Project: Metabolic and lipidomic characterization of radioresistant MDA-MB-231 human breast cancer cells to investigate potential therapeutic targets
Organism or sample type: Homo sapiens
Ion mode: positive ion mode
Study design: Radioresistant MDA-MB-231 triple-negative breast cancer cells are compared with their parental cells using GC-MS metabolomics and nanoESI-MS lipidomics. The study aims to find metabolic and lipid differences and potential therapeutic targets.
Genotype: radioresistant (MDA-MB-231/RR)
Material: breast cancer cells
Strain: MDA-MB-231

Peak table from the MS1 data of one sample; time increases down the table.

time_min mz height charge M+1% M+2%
1.42 798.8 2.7e4 - - -
1.42 822.4 2.4e4 - - -
1.42 614.2 2.3e4 - - -
1.42 810.0 2.2e4 - - -
1.42 1088.7 2.2e4 - - -
1.43 576.7 3.7e4 - - -
1.43 640.4 2.8e4 - - -
1.43 777.1 2.7e4 1 71 -
1.43 770.5 2.3e4 - - -
1.43 763.8 2.1e4 - - -
1.43 575.2 2.0e4 - - -
1.43 508.9 2.9e4 - - -
1.43 1036.5 2.8e4 - - -
1.43 1033.5 2.6e4 - - -
1.43 776.6 2.5e4 - - -
1.43 1026.2 2.3e4 - - -
1.43 796.3 2.2e4 - - -
1.43 616.7 2.1e4 - - -
1.43 895.1 2.9e4 - - -
1.43 1169.2 2.8e4 - - -
1.43 821.4 2.8e4 - - -
1.43 641.2 2.5e4 - - -
1.43 1034.1 2.5e4 - - -
1.43 480.6 2.1e4 - - -
1.43 642.8 2.1e4 - - -
1.43 610.7 4.1e4 - - -
1.43 615.1 3.4e4 - - -
1.43 835.0 3.2e4 - - -
1.43 595.8 3.2e4 - - -
1.43 531.8 2.7e4 - - -
1.43 643.3 2.1e4 - - -
1.44 721.0 2.4e4 - - -
1.44 1168.7 2.3e4 - - -
1.44 1014.7 2.3e4 1 61 -
1.44 1032.5 2.3e4 - - -
1.44 625.7 2.1e4 - - -
1.44 829.7 2.1e4 - - -
1.44 817.6 3.5e4 - - -
1.44 768.6 3.1e4 - - -
1.44 508.6 3.0e4 - - -
1.44 721.3 2.8e4 1 62 -
1.44 624.3 2.3e4 - - -
1.44 567.1 2.2e4 - - -
1.44 759.8 2.8e4 - - -
1.44 1042.0 2.7e4 - - -
1.44 772.6 2.4e4 - - -
1.44 535.1 2.3e4 - - -
1.44 591.5 2.2e4 - - -
1.44 833.8 3.5e4 - - -
1.44 684.1 3.2e4 - - -
1.44 533.3 2.3e4 - - -
1.44 628.9 2.2e4 - - -
1.44 987.2 2.1e4 - - -
1.44 793.1 2.1e4 - - -
1.44 985.4 4.1e4 - - -
1.44 611.3 4.1e4 - - -
1.44 815.1 3.7e4 1 74 -
1.44 734.5 3.5e4 - - -
1.44 895.0 2.7e4 - - -
1.44 730.5 2.6e4 - - -
1.44 671.1 2.1e4 - - -
1.45 805.0 4.4e4 - - -
1.45 816.7 4.0e4 - - -
1.45 532.1 3.7e4 - - -
1.45 733.4 3.4e4 - - -
1.45 598.5 2.4e4 - - -
1.45 532.3 3.2e4 - - -
1.45 595.8 3.0e4 - - -
1.45 641.2 2.5e4 - - -
1.45 944.3 3.0e4 - - -
1.45 703.5 2.8e4 - - -
1.45 504.6 2.7e4 - - -
1.45 612.4 2.6e4 - - -
1.45 564.1 2.2e4 - - -
1.45 523.4 2.2e4 - - -
1.45 821.2 3.4e4 1 51 -
1.45 833.3 3.2e4 1 78 -
1.45 612.1 2.9e4 - - -
1.45 640.7 2.8e4 - - -
1.45 718.5 2.7e4 - - -
1.45 826.3 2.5e4 - - -
1.45 794.2 2.0e4 - - -
1.45 594.3 3.4e4 - - -
1.45 615.1 3.0e4 - - -
1.45 563.6 2.9e4 - - -
1.45 626.4 2.7e4 - - -
1.45 896.2 2.7e4 - - -
1.45 777.4 2.5e4 - - -
1.45 896.7 2.5e4 - - -
1.45 796.6 2.5e4 - - -
1.45 806.0 2.3e4 - - -
1.45 484.8 2.1e4 - - -
1.46 593.0 4.4e4 - - -
1.46 577.0 3.8e4 - - -
1.46 627.0 3.2e4 - - -
1.46 772.7 2.4e4 - - -
1.46 1168.4 2.2e4 - - -
1.46 782.6 3.8e4 - - -
1.46 746.6 3.6e4 - - -
1.46 707.8 2.8e4 - - -
1.46 671.6 2.0e4 - - -
1.46 1072.1 2.0e4 - - -
1.46 593.1 3.8e4 - - -
1.46 789.7 3.5e4 - - -
1.46 627.8 2.9e4 - - -
1.46 806.0 2.4e4 - - -
1.46 766.6 2.0e4 - - -
1.46 563.4 3.9e4 - - -
1.46 759.9 3.5e4 - - -
1.46 595.5 3.3e4 - - -
1.46 1036.0 3.2e4 1 76 -
1.46 643.1 2.5e4 - - -
1.46 708.2 2.3e4 - - -
1.46 810.2 2.3e4 - - -
1.46 627.5 2.1e4 - - -
1.46 1070.1 2.1e4 - - -
1.46 639.4 2.1e4 - - -
1.46 986.2 2.8e4 - - -
1.46 687.8 2.6e4 - - -
1.46 792.9 2.0e4 - - -
1.47 718.5 2.7e4 - - -
1.47 896.9 2.3e4 - - -
1.47 825.2 2.2e4 - - -
1.47 808.5 2.2e4 - - -
1.47 1169.5 2.1e4 - - -
1.47 812.4 2.1e4 - - -
1.47 564.3 3.3e4 1 37 -
1.47 775.0 2.6e4 - - -
1.47 836.2 2.4e4 1 85 -
1.47 598.7 2.4e4 - - -
1.47 1037.7 2.2e4 - - -
1.47 612.9 3.2e4 - - -
1.47 810.6 2.4e4 - - -
1.47 1042.4 2.2e4 - - -
1.47 578.5 4.3e4 - - -
1.47 592.8 3.7e4 - - -
1.47 799.8 3.6e4 - - -
1.47 759.6 3.4e4 - - -
1.47 734.5 3.3e4 - - -
1.47 625.1 3.0e4 - - -
1.47 704.4 2.6e4 - - -
1.47 792.4 2.1e4 - - -
1.47 1070.5 2.1e4 1 74 -
1.48 680.2 2.2e4 - - -
1.48 706.4 2.4e4 - - -
1.48 814.3 2.1e4 - - -
1.48 824.4 2.1e4 - - -
1.48 610.0 4.2e4 - - -
1.48 719.9 3.5e4 - - -
1.48 799.0 3.2e4 - - -
1.48 614.7 2.8e4 - - -
1.48 590.7 2.7e4 - - -
1.48 504.6 2.7e4 - - -
1.48 820.7 3.7e4 - - -
1.48 585.3 3.0e4 1 52 -
1.48 639.0 2.8e4 - - -
1.48 798.2 2.3e4 - - -
1.48 811.5 2.3e4 - - -
1.48 791.6 2.2e4 - - -
1.48 774.4 2.2e4 - - -
1.48 772.9 2.1e4 - - -
1.48 986.4 2.9e4 - - -
1.48 607.1 2.8e4 - - -
1.48 640.4 2.2e4 - - -
1.48 744.4 2.2e4 - - -
1.48 735.6 2.1e4 - - -
1.48 1168.2 2.1e4 - - -
1.48 1041.3 2.0e4 1 79 -
1.48 747.7 2.0e4 - - -
1.49 784.2 2.8e4 - - -
1.49 591.9 2.5e4 - - -
1.49 808.3 2.4e4 1 77 -
1.49 827.0 2.0e4 - - -
1.49 607.9 2.7e4 - - -
1.49 795.8 2.7e4 - - -
1.49 607.3 2.4e4 - - -
1.49 794.8 2.3e4 - - -
1.49 791.2 2.2e4 - - -
1.49 628.9 2.1e4 - - -
1.49 733.7 3.3e4 - - -
1.49 734.8 3.0e4 - - -
1.49 532.4 3.0e4 - - -
1.49 626.6 2.6e4 - - -
1.49 615.2 2.2e4 - - -
1.49 772.6 2.2e4 - - -
1.49 826.7 2.2e4 1 74 -
1.49 984.8 2.0e4 - - -
1.49 608.3 3.8e4 - - -
1.49 579.1 2.9e4 - - -
1.49 821.0 2.8e4 - - -
1.49 1034.6 2.6e4 - - -
1.49 748.1 2.1e4 - - -
1.49 804.9 4.5e4 - - -
1.49 896.0 2.9e4 - - -
1.49 721.3 2.9e4 - - -
1.49 703.8 2.5e4 - - -
1.49 633.0 2.1e4 - - -
1.49 1034.3 2.1e4 - - -
1.49 1056.3 2.0e4 - - -
1.50 720.1 3.7e4 - - -
1.50 734.5 3.2e4 - - -
1.50 732.0 2.2e4 - - -
1.50 624.5 2.4e4 - - -
1.50 688.0 2.1e4 - - -
1.50 784.8 4.3e4 - - -
1.50 774.7 2.5e4 - - -
1.50 795.4 2.3e4 - - -
1.50 1038.2 2.1e4 - - -
1.50 591.1 2.0e4 - - -
1.50 720.9 2.9e4 - - -
1.50 823.3 2.7e4 - - -
1.50 986.5 2.5e4 - - -
1.50 783.6 2.2e4 - - -
1.50 778.3 2.1e4 - - -
1.50 624.6 2.7e4 - - -
1.50 531.8 2.4e4 - - -
1.50 596.9 2.4e4 - - -
1.50 782.9 2.2e4 - - -
1.51 759.3 2.8e4 - - -
1.51 1168.3 2.6e4 - - -
1.51 628.1 2.3e4 - - -
1.51 600.3 2.2e4 - - -
1.51 523.1 2.1e4 - - -
1.51 522.2 2.1e4 - - -
1.51 814.9 3.1e4 - - -
1.51 985.4 2.9e4 - - -
1.51 775.7 2.7e4 - - -
1.51 590.9 2.6e4 - - -
1.51 747.6 2.3e4 1 74 -
1.51 1058.6 2.1e4 - - -
1.51 836.6 2.1e4 - - -
1.51 750.3 2.1e4 - - -
1.51 703.5 2.1e4 - - -
1.51 805.4 3.8e4 - - -
1.51 721.5 3.3e4 1 40 -
1.51 895.9 3.3e4 - - -
1.51 823.0 3.1e4 - - -
1.51 792.0 2.4e4 1 77 -
1.51 811.8 2.1e4 - - -
1.51 599.0 2.1e4 - - -
1.51 576.7 3.7e4 - - -
1.51 784.2 3.2e4 - - -
1.51 584.9 3.2e4 - - -
1.51 579.6 2.6e4 - - -
1.51 686.7 2.3e4 - - -
1.51 616.0 2.3e4 - - -
1.51 824.7 2.2e4 - - -
1.51 821.6 2.1e4 - - -
1.51 768.7 2.0e4 - - -
1.52 625.4 3.8e4 - - -
1.52 594.1 3.6e4 - - -
1.52 685.7 2.9e4 - - -
1.52 537.1 2.5e4 - - -
1.52 704.6 2.5e4 - - -
1.52 580.2 2.4e4 - - -
1.52 783.6 2.4e4 - - -
1.52 831.0 2.3e4 - - -
1.52 792.9 2.2e4 - - -
1.52 1044.4 2.1e4 - - -
1.52 775.0 3.2e4 - - -
1.52 627.0 3.1e4 1 58 -
1.52 564.0 2.7e4 - - -
1.52 638.9 2.2e4 - - -
1.52 592.3 3.3e4 - - -
1.52 613.1 2.9e4 - - -
1.52 705.5 2.6e4 - - -
1.52 831.1 2.7e4 - - -
1.52 744.5 2.4e4 - - -
1.52 608.6 4.4e4 - - -
1.52 611.5 4.1e4 - - -
1.52 508.7 3.4e4 - - -
1.52 799.0 3.1e4 - - -
1.52 776.3 2.9e4 1 70 -
1.52 986.6 2.7e4 - - -
1.52 591.3 2.4e4 - - -
1.52 756.6 2.0e4 - - -
1.52 642.4 2.0e4 - - -
1.53 609.8 4.1e4 - - -
1.53 746.4 3.4e4 - - -
1.53 577.6 2.9e4 - - -
1.53 748.1 2.2e4 - - -
1.53 586.4 2.7e4 - - -
1.53 626.4 2.6e4 - - -
1.53 809.4 2.4e4 - - -
1.53 537.2 2.2e4 - - -
1.53 1169.0 2.1e4 - - -
1.53 608.3 3.5e4 - - -
1.53 815.0 3.1e4 - - -
1.53 821.2 2.9e4 1 76 -
1.53 986.3 2.6e4 - - -
1.53 812.5 2.6e4 1 75 -
1.53 1034.1 2.4e4 - - -
1.53 792.2 2.3e4 1 71 -
1.53 580.8 2.3e4 - - -
1.53 794.4 2.3e4 - - -
1.53 732.1 3.2e4 - - -
1.53 1168.4 2.3e4 - - -
1.53 480.6 2.3e4 - - -
1.53 816.9 3.9e4 - - -
1.53 774.6 3.3e4 - - -
1.53 624.3 2.3e4 - - -
1.53 792.6 2.1e4 - - -
1.54 805.1 4.4e4 - - -
1.54 796.9 2.4e4 - - -
1.54 641.2 2.3e4 - - -
1.54 626.1 2.3e4 - - -
1.54 1008.8 2.2e4 - - -
1.54 1033.6 2.2e4 - - -
1.54 897.2 2.2e4 - - -
1.54 718.5 3.1e4 - - -
1.54 895.3 2.7e4 - - -
1.54 677.2 2.6e4 - - -
1.54 640.6 2.5e4 - - -
1.54 808.6 2.4e4 - - -
1.54 794.7 2.3e4 - - -
1.54 585.1 3.3e4 - - -
1.54 832.7 3.0e4 - - -
1.54 1087.0 2.9e4 - - -
1.54 575.8 2.1e4 - - -
1.54 835.4 2.0e4 - - -
1.54 1014.1 2.9e4 - - -
1.54 1027.2 2.3e4 1 78 -
1.54 806.5 2.2e4 1 71 -
1.54 775.2 3.0e4 - - -
1.54 768.4 2.5e4 1 71 -
1.54 782.5 2.5e4 - - -
1.54 806.3 2.2e4 1 72 -
1.54 825.5 2.1e4 - - -
1.55 762.6 3.5e4 1 47 -
1.55 624.9 3.2e4 - - -
1.55 718.5 3.1e4 - - -
1.55 832.4 2.5e4 - - -
1.55 704.9 2.4e4 - - -
1.55 778.3 2.3e4 1 71 -
1.55 791.0 2.1e4 - - -
1.55 480.7 2.0e4 - - -
1.55 578.9 4.2e4 - - -
1.55 762.3 3.5e4 1 46 -
1.55 832.7 3.2e4 - - -
1.55 1035.4 2.3e4 - - -
1.55 821.1 3.3e4 - - -
1.55 810.7 3.2e4 - - -
1.55 834.8 3.1e4 - - -
1.55 833.4 2.9e4 - - -
1.55 1026.4 2.7e4 - - -
1.55 1034.8 2.4e4 - - -
1.55 664.7 2.2e4 - - -
1.55 677.3 2.1e4 - - -
1.55 622.1 2.0e4 - - -
1.56 985.3 3.6e4 - - -
1.56 733.5 3.6e4 - - -
1.56 1008.8 2.8e4 - - -
1.56 808.8 2.6e4 - - -
1.56 1039.1 2.6e4 - - -
1.56 706.6 2.4e4 - - -
1.56 719.4 2.2e4 - - -
1.56 609.4 3.8e4 - - -
1.56 611.9 3.1e4 - - -
1.56 833.2 2.9e4 - - -
1.56 612.3 2.7e4 - - -
1.56 684.0 2.7e4 - - -
1.56 810.5 2.6e4 - - -
1.56 1039.8 2.3e4 - - -
1.56 752.4 2.0e4 - - -
1.56 768.6 2.5e4 - - -
1.56 565.2 2.3e4 - - -
1.56 983.3 2.2e4 1 91 -
1.56 774.1 2.1e4 - - -
1.56 734.7 3.4e4 - - -
1.56 762.0 3.3e4 - - -
1.56 576.6 3.3e4 - - -
1.56 814.6 3.2e4 - - -
1.56 614.8 2.7e4 - - -
1.56 606.7 2.5e4 - - -
1.56 791.3 2.4e4 - - -
1.56 985.7 2.1e4 - - -
1.56 639.2 2.0e4 - - -
1.56 818.0 4.4e4 - - -
1.56 598.9 2.7e4 - - -
1.56 986.6 2.6e4 - - -
1.56 641.9 2.4e4 - - -
1.56 795.7 2.4e4 - - -
1.56 824.5 2.3e4 - - -
1.56 1015.6 2.2e4 - - -
1.56 1167.9 2.1e4 - - -
1.56 693.3 2.1e4 - - -
1.56 1169.7 2.0e4 - - -
1.56 828.3 2.0e4 - - -
1.57 746.5 3.9e4 - - -
1.57 590.8 2.4e4 - - -
1.57 822.1 2.4e4 - - -
1.57 824.0 2.3e4 - - -
1.57 822.7 2.5e4 - - -
1.57 480.6 2.4e4 - - -
1.57 784.0 2.1e4 - - -
1.57 704.0 2.1e4 - - -
1.57 594.1 4.0e4 - - -
1.57 578.3 3.9e4 - - -
1.57 790.2 3.6e4 - - -
1.57 810.5 3.1e4 - - -
